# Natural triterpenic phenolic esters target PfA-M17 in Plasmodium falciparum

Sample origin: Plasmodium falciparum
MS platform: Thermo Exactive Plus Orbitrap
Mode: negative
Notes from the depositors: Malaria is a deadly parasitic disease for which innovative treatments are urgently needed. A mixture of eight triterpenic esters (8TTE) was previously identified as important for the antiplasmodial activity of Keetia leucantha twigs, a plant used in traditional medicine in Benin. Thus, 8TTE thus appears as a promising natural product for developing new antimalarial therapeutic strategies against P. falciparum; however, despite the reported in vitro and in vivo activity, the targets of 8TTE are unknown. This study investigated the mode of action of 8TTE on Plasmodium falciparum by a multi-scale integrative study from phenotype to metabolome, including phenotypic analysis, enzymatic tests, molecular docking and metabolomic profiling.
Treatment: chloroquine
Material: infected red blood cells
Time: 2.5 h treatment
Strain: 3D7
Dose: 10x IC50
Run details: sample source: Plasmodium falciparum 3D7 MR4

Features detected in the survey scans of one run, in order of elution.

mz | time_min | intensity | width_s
404.052 | 8.59 | 1.2e6 | 12
96.969 | 8.60 | 4.4e6 | 4
635.141 | 8.60 | 5.2e5 | 11
103.040 | 8.62 | 3.9e6 | 5
160.061 | 8.62 | 2.1e6 | 6
364.034 | 8.62 | 6.5e5 | 13
322.170 | 8.62 | 5.8e5 | 7
128.035 | 8.65 | 4.3e5 | 32
89.024 | 8.68 | 3.0e6 | 6
200.097 | 8.68 | 9.0e5 | 17
197.039 | 8.68 | 6.7e5 | 62
322.044 | 8.69 | 1.5e6 | 10
216.092 | 8.69 | 1.5e6 | 6
92.928 | 8.69 | 1.0e6 | 5
94.925 | 8.69 | 7.1e5 | 21
118.969 | 8.69 | 6.8e5 | 26
146.983 | 8.69 | 4.6e5 | 24
103.040 | 8.70 | 4.3e6 | 7
211.074 | 8.71 | 2.3e6 | 59
194.095 | 8.71 | 1.9e6 | 50
195.042 | 8.71 | 1.9e6 | 64
218.089 | 8.71 | 1.0e6 | 21
196.092 | 8.74 | 6.7e5 | 50
259.022 | 8.75 | 8.6e5 | 17
89.024 | 8.79 | 2.8e6 | 7
168.990 | 8.81 | 3.5e6 | 15
160.998 | 8.81 | 1.1e6 | 26
213.071 | 8.81 | 7.8e5 | 59
116.928 | 8.81 | 5.4e5 | 28
103.040 | 8.84 | 4.5e6 | 4
116.972 | 8.85 | 1.8e6 | 26
154.928 | 8.85 | 1.3e6 | 25
217.002 | 8.86 | 1.5e6 | 18
103.040 | 8.87 | 4.5e6 | 2
185.043 | 8.94 | 1.9e6 | 25
178.972 | 8.94 | 1.6e6 | 24
171.027 | 8.94 | 8.2e5 | 26
169.048 | 8.94 | 7.5e5 | 24
174.956 | 8.94 | 5.7e5 | 57
168.990 | 8.95 | 2.8e6 | 5
130.051 | 8.95 | 2.1e6 | 2
217.002 | 8.95 | 1.6e6 | 20
127.001 | 8.95 | 1.2e6 | 27
181.009 | 8.95 | 6.8e5 | 21
99.006 | 8.95 | 5.6e5 | 24
130.051 | 8.98 | 3.6e6 | 2
87.008 | 8.98 | 1.0e6 | 12
198.051 | 8.99 | 8.1e5 | 7
273.038 | 8.99 | 4.9e5 | 11
130.051 | 9.00 | 4.0e6 | 4
87.008 | 9.00 | 1.2e6 | 11
88.040 | 9.00 | 6.3e5 | 7
133.991 | 9.02 | 9.0e5 | 7
146.966 | 9.04 | 2.5e6 | 2
143.991 | 9.04 | 2.2e6 | 2
124.984 | 9.05 | 1.3e6 | 2
119.947 | 9.05 | 9.7e5 | 11
97.965 | 9.08 | 1.4e6 | 10
143.991 | 9.09 | 2.7e6 | 3
159.965 | 9.09 | 5.7e5 | 8
99.962 | 9.09 | 5.0e5 | 10
143.991 | 9.14 | 2.7e6 | 5
103.040 | 9.14 | 2.4e6 | 3
155.009 | 9.15 | 2.9e6 | 3
188.017 | 9.15 | 1.1e6 | 11
181.947 | 9.15 | 5.1e5 | 11
171.986 | 9.16 | 6.1e5 | 10
103.040 | 9.17 | 3.3e6 | 3
155.009 | 9.18 | 3.2e6 | 4
111.020 | 9.18 | 4.3e5 | 7
103.040 | 9.20 | 4.7e6 | 3
87.008 | 9.21 | 2.5e6 | 4
96.969 | 9.23 | 4.5e6 | 14
195.042 | 9.24 | 1.0e6 | 18
142.020 | 9.24 | 8.9e5 | 22
121.031 | 9.24 | 5.5e5 | 60
159.066 | 9.25 | 8.9e5 | 23
219.087 | 9.27 | 1.9e6 | 23
160.998 | 9.27 | 6.8e5 | 18
154.928 | 9.27 | 6.2e5 | 18
194.095 | 9.28 | 1.6e6 | 20
178.972 | 9.28 | 1.5e6 | 19
211.074 | 9.28 | 1.2e6 | 19
156.990 | 9.28 | 1.2e6 | 51
116.972 | 9.28 | 1.1e6 | 17
171.027 | 9.28 | 6.4e5 | 20
308.125 | 9.32 | 1.1e6 | 9
116.928 | 9.32 | 5.2e5 | 21
249.054 | 9.34 | 2.5e6 | 8
181.009 | 9.35 | 9.1e5 | 17
110.975 | 9.35 | 5.8e5 | 7
155.001 | 9.36 | 8.3e5 | 21
218.139 | 9.38 | 4.0e6 | 18
96.969 | 9.38 | 4.0e6 | 3
223.019 | 9.38 | 2.8e6 | 20
185.043 | 9.38 | 2.5e6 | 20
217.002 | 9.38 | 1.8e6 | 12
169.048 | 9.38 | 9.7e5 | 18
115.040 | 9.38 | 6.2e5 | 12
158.118 | 9.39 | 3.4e6 | 21
200.165 | 9.39 | 2.5e6 | 19
127.001 | 9.39 | 1.2e6 | 21
99.006 | 9.39 | 8.4e5 | 18
155.032 | 9.39 | 6.3e5 | 20
219.142 | 9.41 | 4.6e5 | 70
214.181 | 9.42 | 3.8e6 | 11
169.011 | 9.42 | 3.2e6 | 8
197.006 | 9.45 | 1.2e6 | 3
214.181 | 9.46 | 4.4e6 | 5
169.011 | 9.46 | 4.2e6 | 5
144.967 | 9.46 | 7.3e5 | 11
213.038 | 9.47 | 6.6e5 | 9
197.006 | 9.49 | 1.4e6 | 3
100.040 | 9.49 | 1.1e6 | 24
540.052 | 9.56 | 2.3e6 | 8
993.654 | 9.57 | 2.0e6 | 7
601.077 | 9.57 | 5.9e5 | 7
218.139 | 9.61 | 2.5e6 | 7
217.002 | 9.61 | 1.1e6 | 5
218.139 | 9.66 | 2.7e6 | 5
217.002 | 9.67 | 1.6e6 | 4
223.019 | 9.70 | 1.5e6 | 4
276.198 | 9.70 | 1.3e6 | 4
364.118 | 9.72 | 5.0e5 | 6
158.118 | 9.73 | 3.4e6 | 76
218.139 | 9.73 | 2.8e6 | 8
194.095 | 9.73 | 6.9e5 | 43
306.076 | 9.73 | 4.9e5 | 43
185.043 | 9.78 | 2.0e6 | 23
217.002 | 9.78 | 2.0e6 | 9
217.002 | 9.85 | 2.0e6 | 2
218.139 | 9.86 | 2.9e6 | 2
276.198 | 9.86 | 2.3e6 | 10
320.092 | 9.86 | 1.6e6 | 7
211.074 | 9.87 | 5.0e5 | 88
223.019 | 9.88 | 2.4e6 | 12
173.002 | 9.93 | 7.4e5 | 7
218.139 | 9.94 | 2.9e6 | 6
223.019 | 9.94 | 2.4e6 | 6
178.972 | 9.94 | 9.9e5 | 86
217.002 | 10.00 | 2.1e6 | 8
272.140 | 10.06 | 4.5e5 | 68
313.080 | 10.12 | 1.2e6 | 19
377.113 | 10.15 | 5.4e5 | 8
217.002 | 10.19 | 2.3e6 | 16
213.017 | 10.21 | 1.5e6 | 12
218.139 | 10.24 | 2.2e6 | 3
245.114 | 10.26 | 1.6e6 | 10
148.007 | 10.28 | 9.9e5 | 7
200.165 | 10.29 | 3.8e6 | 61
309.109 | 10.31 | 5.7e5 | 9
205.028 | 10.33 | 1.0e6 | 8
259.129 | 10.33 | 5.3e5 | 10
217.002 | 10.40 | 2.3e6 | 34
282.168 | 10.41 | 5.6e5 | 64
421.005 | 10.48 | 7.1e5 | 8
647.063 | 10.50 | 1.0e6 | 5
345.010 | 10.50 | 6.1e5 | 8
669.046 | 10.50 | 4.8e5 | 5
405.031 | 10.51 | 1.5e6 | 8
312.158 | 10.52 | 5.3e5 | 64
115.040 | 10.53 | 4.6e5 | 73
373.307 | 10.54 | 6.2e5 | 67
298.163 | 10.56 | 5.8e5 | 65
245.114 | 10.57 | 3.2e6 | 7
267.096 | 10.58 | 5.4e5 | 7
451.351 | 10.60 | 4.9e5 | 50
390.286 | 10.61 | 8.0e5 | 52
242.176 | 10.62 | 8.9e5 | 51
214.176 | 10.62 | 4.4e5 | 15
310.169 | 10.63 | 9.7e5 | 61
223.019 | 10.64 | 2.2e6 | 13
275.202 | 10.68 | 1.1e6 | 57
429.369 | 10.68 | 7.7e5 | 47
155.032 | 10.68 | 5.8e5 | 84
274.202 | 10.70 | 1.0e6 | 61
263.070 | 10.70 | 6.9e5 | 6
214.177 | 10.73 | 4.5e5 | 11
378.187 | 10.74 | 4.5e5 | 65
155.001 | 10.75 | 4.9e5 | 88
260.113 | 10.75 | 4.4e5 | 31
123.021 | 10.77 | 4.6e5 | 55
223.019 | 10.81 | 2.4e6 | 25
181.009 | 10.81 | 7.8e5 | 84
142.020 | 10.81 | 6.7e5 | 106
348.037 | 10.88 | 4.8e5 | 6
695.086 | 10.89 | 2.1e6 | 5
369.021 | 10.89 | 1.5e6 | 8
445.016 | 10.89 | 7.3e5 | 6
717.068 | 10.89 | 5.9e5 | 6
710.097 | 10.90 | 5.3e5 | 5
352.064 | 10.92 | 4.7e5 | 8
262.165 | 10.93 | 5.0e5 | 22
184.061 | 10.95 | 1.1e6 | 5
259.129 | 10.96 | 2.5e6 | 8
127.001 | 10.98 | 5.0e5 | 88
185.043 | 10.99 | 1.9e6 | 66
337.044 | 10.99 | 1.4e6 | 5
529.241 | 10.99 | 6.1e5 | 5
129.055 | 11.03 | 1.3e6 | 10
228.196 | 11.06 | 4.8e5 | 57
218.139 | 11.07 | 2.3e6 | 49
219.087 | 11.07 | 1.0e6 | 97
296.184 | 11.08 | 2.6e6 | 6
174.898 | 11.08 | 1.3e6 | 2
128.951 | 11.08 | 7.6e5 | 4
350.102 | 11.08 | 4.5e5 | 5
339.039 | 11.09 | 2.7e6 | 8
229.011 | 11.09 | 5.6e5 | 6
261.079 | 11.10 | 2.8e6 | 2
172.900 | 11.11 | 4.1e6 | 5
174.898 | 11.11 | 3.9e6 | 4
218.139 | 11.11 | 2.4e6 | 6
294.254 | 11.11 | 1.6e6 | 5
199.001 | 11.11 | 9.2e5 | 4
254.176 | 11.11 | 6.1e5 | 9
516.217 | 11.11 | 4.9e5 | 6
171.066 | 11.11 | 4.8e5 | 7
158.025 | 11.12 | 4.3e6 | 6
237.091 | 11.12 | 9.5e5 | 6
141.092 | 11.12 | 5.9e5 | 316
258.171 | 11.12 | 4.4e5 | 6
261.079 | 11.13 | 3.8e6 | 5
217.002 | 11.13 | 3.6e6 | 3
289.213 | 11.13 | 1.8e6 | 22
344.244 | 11.13 | 1.2e6 | 5
117.055 | 11.13 | 9.3e5 | 21
270.171 | 11.13 | 7.6e5 | 385
330.228 | 11.13 | 7.0e5 | 6
228.160 | 11.13 | 6.8e5 | 41
285.254 | 11.13 | 6.7e5 | 6
341.317 | 11.13 | 5.7e5 | 5
359.255 | 11.13 | 5.7e5 | 7
282.207 | 11.13 | 5.1e5 | 7
265.168 | 11.13 | 5.1e5 | 19
360.239 | 11.13 | 4.7e5 | 6
285.218 | 11.14 | 2.0e6 | 5
116.928 | 11.14 | 1.9e6 | 9
240.160 | 11.14 | 1.4e6 | 5
359.291 | 11.14 | 1.3e6 | 5
212.129 | 11.14 | 1.3e6 | 5
290.197 | 11.14 | 1.0e6 | 5
210.150 | 11.14 | 7.8e5 | 6
136.076 | 11.14 | 7.2e5 | 5
230.022 | 11.14 | 6.9e5 | 5
343.040 | 11.14 | 6.3e5 | 6
299.270 | 11.14 | 5.8e5 | 4
302.197 | 11.14 | 5.6e5 | 5
303.192 | 11.14 | 5.5e5 | 6
540.205 | 11.14 | 4.8e5 | 5
327.228 | 11.14 | 4.7e5 | 6
321.194 | 11.15 | 3.2e6 | 5
130.944 | 11.15 | 1.3e6 | 12
331.223 | 11.15 | 6.4e5 | 6
206.118 | 11.15 | 6.0e5 | 5
201.025 | 11.16 | 2.8e6 | 3
330.101 | 11.16 | 5.5e5 | 5
335.247 | 11.16 | 5.5e5 | 6
500.406 | 11.16 | 4.4e5 | 5
329.082 | 11.17 | 1.2e6 | 8
276.217 | 11.19 | 4.5e5 | 157
283.028 | 11.20 | 7.7e5 | 13
156.990 | 11.20 | 7.2e5 | 15
202.026 | 11.20 | 4.4e5 | 13
201.025 | 11.21 | 3.6e6 | 5
299.005 | 11.22 | 1.5e6 | 13
202.987 | 11.22 | 4.4e5 | 13
160.935 | 11.23 | 5.1e5 | 13
218.139 | 11.25 | 2.6e6 | 4
209.058 | 11.25 | 1.5e6 | 7
276.198 | 11.26 | 4.6e6 | 20
372.170 | 11.26 | 7.6e5 | 13
423.152 | 11.26 | 5.3e5 | 6
234.975 | 11.27 | 5.3e5 | 15
310.169 | 11.27 | 5.1e5 | 12
275.202 | 11.28 | 1.1e6 | 16
390.286 | 11.32 | 8.9e5 | 15
373.306 | 11.32 | 8.6e5 | 15
387.286 | 11.32 | 5.3e5 | 13
320.236 | 11.33 | 4.5e5 | 13
388.270 | 11.35 | 1.3e6 | 13
344.280 | 11.35 | 1.2e6 | 49
169.048 | 11.35 | 2.4e6 | 15
195.033 | 11.38 | 2.1e6 | 6
185.006 | 11.39 | 5.5e5 | 17
221.004 | 11.40 | 6.3e5 | 7
214.987 | 11.40 | 5.6e5 | 7
199.022 | 11.41 | 4.2e6 | 7
118.022 | 11.41 | 4.1e6 | 6
257.027 | 11.41 | 3.5e6 | 5
243.012 | 11.41 | 6.2e5 | 5
243.048 | 11.41 | 4.8e5 | 6
394.657 | 11.45 | 6.7e5 | 7
218.139 | 11.46 | 3.1e6 | 13
428.058 | 11.46 | 4.6e5 | 6
116.928 | 11.49 | 6.3e5 | 17
494.189 | 11.49 | 5.6e5 | 6
296.184 | 11.54 | 2.1e6 | 41
388.270 | 11.54 | 1.8e6 | 35
390.285 | 11.54 | 7.0e5 | 61
218.139 | 11.63 | 4.1e6 | 10
218.103 | 11.65 | 3.7e6 | 3
372.141 | 11.66 | 3.4e6 | 6
219.087 | 11.66 | 2.0e6 | 48
242.176 | 11.66 | 8.5e5 | 42
117.055 | 11.66 | 5.8e5 | 20
122.025 | 11.66 | 1.9e6 | 6
229.056 | 11.75 | 7.5e5 | 48
324.215 | 11.76 | 4.9e5 | 41
245.034 | 11.77 | 2.1e6 | 45
359.157 | 11.78 | 2.0e6 | 6
262.129 | 11.78 | 1.3e6 | 37
277.129 | 11.78 | 8.4e5 | 42
155.032 | 11.78 | 5.4e5 | 46
234.106 | 11.82 | 2.9e6 | 40
273.065 | 11.82 | 1.2e6 | 47
185.022 | 11.88 | 5.5e5 | 49
209.058 | 11.89 | 4.1e6 | 27
216.160 | 11.89 | 1.9e6 | 49
279.082 | 11.89 | 1.4e6 | 31
251.051 | 11.90 | 1.8e6 | 38
208.074 | 11.90 | 7.2e5 | 52
247.118 | 11.90 | 6.4e5 | 63
265.032 | 11.90 | 4.3e5 | 6
213.074 | 11.93 | 5.3e5 | 50
290.160 | 11.94 | 8.7e5 | 52
174.085 | 11.97 | 1.1e6 | 41
488.235 | 12.00 | 2.2e6 | 6
359.157 | 12.03 | 9.7e5 | 6
232.119 | 12.09 | 3.4e6 | 53
170.051 | 12.09 | 1.5e6 | 50
387.286 | 12.09 | 5.4e5 | 53
260.150 | 12.10 | 2.7e6 | 41
141.055 | 12.10 | 1.1e6 | 32
228.196 | 12.10 | 1.0e6 | 42
121.029 | 12.15 | 2.4e6 | 6
263.149 | 12.17 | 2.2e6 | 59
235.118 | 12.17 | 1.6e6 | 77
198.082 | 12.17 | 6.9e5 | 46
356.103 | 12.20 | 6.9e5 | 6
138.019 | 12.20 | 5.1e5 | 6
283.054 | 12.20 | 4.8e5 | 8
243.062 | 12.22 | 9.2e5 | 6
174.113 | 12.22 | 7.7e5 | 73
389.167 | 12.24 | 1.4e6 | 6
490.178 | 12.25 | 1.3e6 | 6
200.165 | 12.27 | 3.6e6 | 20
229.046 | 12.28 | 1.8e6 | 6
269.038 | 12.28 | 9.1e5 | 6
304.078 | 12.29 | 2.2e6 | 6
332.146 | 12.29 | 1.8e6 | 6
152.071 | 12.31 | 1.4e6 | 6
200.165 | 12.32 | 3.8e6 | 3
131.035 | 12.32 | 2.1e6 | 19
474.235 | 12.33 | 1.0e6 | 6
217.107 | 12.36 | 1.9e6 | 131
115.003 | 12.36 | 7.9e5 | 6
318.093 | 12.37 | 2.4e6 | 6
289.213 | 12.37 | 2.0e6 | 58
234.134 | 12.37 | 1.4e6 | 51
194.095 | 12.37 | 6.7e5 | 68
200.165 | 12.40 | 4.6e6 | 13
172.098 | 12.40 | 4.3e6 | 64
275.088 | 12.40 | 4.2e6 | 6
158.118 | 12.40 | 3.3e6 | 52
229.191 | 12.40 | 1.6e6 | 51
262.165 | 12.40 | 1.4e6 | 69
129.055 | 12.40 | 1.3e6 | 26
245.139 | 12.40 | 1.3e6 | 58
373.306 | 12.40 | 1.0e6 | 75
247.174 | 12.40 | 9.2e5 | 42
317.244 | 12.40 | 9.1e5 | 51
114.092 | 12.40 | 8.3e5 | 39
228.160 | 12.40 | 6.8e5 | 75
265.168 | 12.40 | 4.4e5 | 49
261.054 | 12.41 | 1.6e6 | 5
368.107 | 12.42 | 5.9e5 | 6
149.062 | 12.44 | 9.3e5 | 52
361.099 | 12.46 | 1.1e6 | 6
245.114 | 12.46 | 5.6e5 | 6
176.039 | 12.48 | 4.3e6 | 3
373.060 | 12.50 | 1.1e6 | 5
176.032 | 12.51 | 6.5e5 | 7
161.045 | 12.51 | 4.8e5 | 10
257.039 | 12.52 | 1.7e6 | 7
147.029 | 12.52 | 1.2e6 | 8
158.009 | 12.52 | 9.5e5 | 6
285.070 | 12.52 | 8.0e5 | 7
375.115 | 12.53 | 6.6e5 | 6
300.217 | 12.53 | 5.5e5 | 20
243.062 | 12.53 | 5.2e5 | 7
197.079 | 12.54 | 4.3e6 | 3
261.072 | 12.54 | 2.6e6 | 10
363.034 | 12.54 | 8.5e5 | 6
177.022 | 12.60 | 1.1e6 | 6
472.167 | 12.60 | 9.1e5 | 7
182.045 | 12.61 | 4.7e6 | 5
229.046 | 12.61 | 2.3e6 | 6
123.032 | 12.61 | 1.8e6 | 6
360.141 | 12.61 | 1.2e6 | 6
